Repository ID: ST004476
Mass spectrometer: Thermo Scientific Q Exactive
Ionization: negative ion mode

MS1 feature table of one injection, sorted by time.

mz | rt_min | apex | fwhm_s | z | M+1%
465.165 | 2.04 | 1.3e5 | 9 | - | -
308.119 | 2.05 | 2.0e5 | 8 | - | -
367.216 | 2.05 | 2.0e5 | 8 | - | -
375.182 | 2.05 | 1.5e5 | 11 | - | -
280.183 | 2.05 | 2.4e5 | 8 | - | -
230.997 | 2.05 | 1.9e5 | 9 | - | -
79.956 | 2.06 | 4.3e5 | 4 | - | -
79.955 | 2.06 | 1.3e5 | 4 | - | -
179.038 | 2.06 | 7.2e5 | 26 | - | -
148.062 | 2.06 | 1.9e5 | 2 | - | -
323.106 | 2.06 | 1.4e5 | 11 | - | -
246.075 | 2.07 | 2.9e5 | 6 | - | -
293.205 | 2.07 | 2.7e5 | 8 | - | -
569.391 | 2.07 | 2.2e5 | 6 | 1 | 33
555.375 | 2.07 | 2.1e5 | 5 | 1 | 31
296.119 | 2.07 | 2.1e5 | 7 | 2 | 37
359.187 | 2.07 | 1.6e5 | 10 | - | -
79.956 | 2.07 | 4.6e5 | 5 | - | -
275.169 | 2.07 | 1.7e5 | 9 | - | -
339.184 | 2.08 | 8.3e5 | 7 | 1 | 16
300.637 | 2.08 | 3.9e5 | 6 | 2 | 29
451.149 | 2.08 | 2.4e5 | 9 | 1 | 22
497.148 | 2.08 | 1.4e5 | 7 | - | -
121.031 | 2.09 | 1.5e5 | 7 | - | -
361.166 | 2.09 | 2.7e5 | 10 | - | -
434.237 | 2.09 | 1.9e5 | 7 | - | -
297.127 | 2.09 | 1.9e5 | 10 | - | -
319.195 | 2.10 | 1.4e5 | 7 | - | -
263.583 | 2.10 | 1.3e5 | 4 | - | -
266.588 | 2.10 | 1.3e5 | 5 | - | -
223.134 | 2.10 | 1.3e5 | 8 | - | -
249.154 | 2.11 | 1.8e5 | 6 | - | -
268.997 | 2.11 | 1.4e5 | 7 | - | -
432.221 | 2.11 | 7.1e5 | 7 | 1 | 28
305.179 | 2.11 | 6.8e5 | 6 | 1 | 17
239.013 | 2.11 | 4.7e5 | 8 | - | -
188.905 | 2.11 | 4.1e5 | 18 | - | -
243.992 | 2.11 | 2.2e5 | 16 | - | -
217.017 | 2.12 | 4.1e5 | 7 | - | -
287.620 | 2.12 | 2.6e5 | 5 | 2 | 34
324.132 | 2.12 | 1.3e5 | 8 | 2 | 29
284.606 | 2.13 | 2.6e5 | 6 | 2 | 36
259.969 | 2.13 | 2.2e5 | 9 | - | -
267.008 | 2.13 | 1.9e5 | 7 | - | -
277.035 | 2.13 | 1.4e5 | 3 | - | -
247.082 | 2.13 | 5.1e5 | 7 | 2 | 23
290.584 | 2.13 | 1.6e5 | 5 | - | -
317.124 | 2.13 | 1.3e5 | 9 | 2 | 39
186.064 | 2.14 | 2.0e5 | 6 | - | -
280.612 | 2.15 | 2.9e5 | 7 | - | -
356.190 | 2.15 | 1.4e5 | 6 | - | -
203.002 | 2.15 | 5.5e5 | 8 | - | -
290.083 | 2.15 | 5.2e5 | 5 | - | -
309.625 | 2.15 | 2.9e5 | 5 | 2 | 40
354.174 | 2.15 | 1.4e5 | 6 | - | -
304.107 | 2.15 | 1.3e5 | 6 | 2 | 49
499.164 | 2.15 | 1.3e5 | 7 | - | -
239.129 | 2.16 | 2.0e5 | 6 | - | -
280.622 | 2.16 | 7.0e5 | 5 | 2 | 36
278.073 | 2.16 | 2.3e5 | 5 | 2 | 21
307.627 | 2.17 | 1.9e5 | 10 | 2 | 38
299.612 | 2.17 | 2.8e5 | 8 | 2 | 31
248.080 | 2.17 | 2.3e5 | 5 | 2 | 25
277.598 | 2.17 | 1.7e5 | 6 | 2 | 36
293.612 | 2.18 | 3.2e5 | 8 | 2 | 30
300.619 | 2.19 | 8.5e5 | 8 | 2 | 34
321.210 | 2.19 | 5.7e5 | 7 | 1 | 17
294.619 | 2.19 | 3.4e5 | 8 | 2 | 46
476.184 | 2.19 | 2.5e5 | 7 | - | -
334.902 | 2.19 | 1.9e5 | 8 | - | -
332.905 | 2.19 | 1.4e5 | 8 | - | -
281.575 | 2.21 | 3.1e5 | 6 | 2 | 28
336.898 | 2.21 | 1.4e5 | 9 | - | -
487.144 | 2.21 | 1.3e5 | 7 | - | -
324.114 | 2.22 | 2.4e5 | 7 | 2 | 37
311.106 | 2.22 | 2.2e5 | 11 | - | -
471.149 | 2.22 | 2.2e5 | 6 | 1 | 30
309.136 | 2.23 | 1.3e5 | 8 | - | -
308.635 | 2.24 | 2.9e5 | 7 | - | -
255.080 | 2.25 | 1.5e5 | 7 | - | -
160.914 | 2.25 | 1.2e5 | 6 | - | -
301.627 | 2.26 | 3.2e5 | 9 | - | -
101.061 | 2.26 | 7.1e5 | 35 | - | -
137.024 | 2.26 | 5.8e5 | 6 | - | -
124.991 | 2.26 | 2.6e5 | 4 | - | -
527.268 | 2.26 | 2.4e5 | 8 | 1 | 29
93.034 | 2.26 | 2.0e5 | 9 | - | -
82.954 | 2.26 | 1.9e5 | 10 | - | -
255.212 | 2.26 | 1.3e5 | 3 | - | -
315.132 | 2.27 | 1.7e5 | 5 | - | -
360.200 | 2.27 | 3.5e5 | 5 | 1 | 29
231.549 | 2.27 | 2.9e5 | 4 | - | -
512.267 | 2.27 | 1.9e5 | 4 | 1 | 39
311.295 | 2.27 | 1.3e5 | 5 | - | -
614.207 | 2.28 | 5.7e5 | 5 | 1 | 31
171.012 | 2.28 | 3.1e5 | 6 | - | -
355.264 | 2.28 | 1.9e5 | 4 | - | -
277.145 | 2.28 | 1.8e5 | 6 | - | -
208.976 | 2.28 | 4.5e5 | 5 | - | -
357.280 | 2.28 | 2.0e5 | 5 | 1 | 27
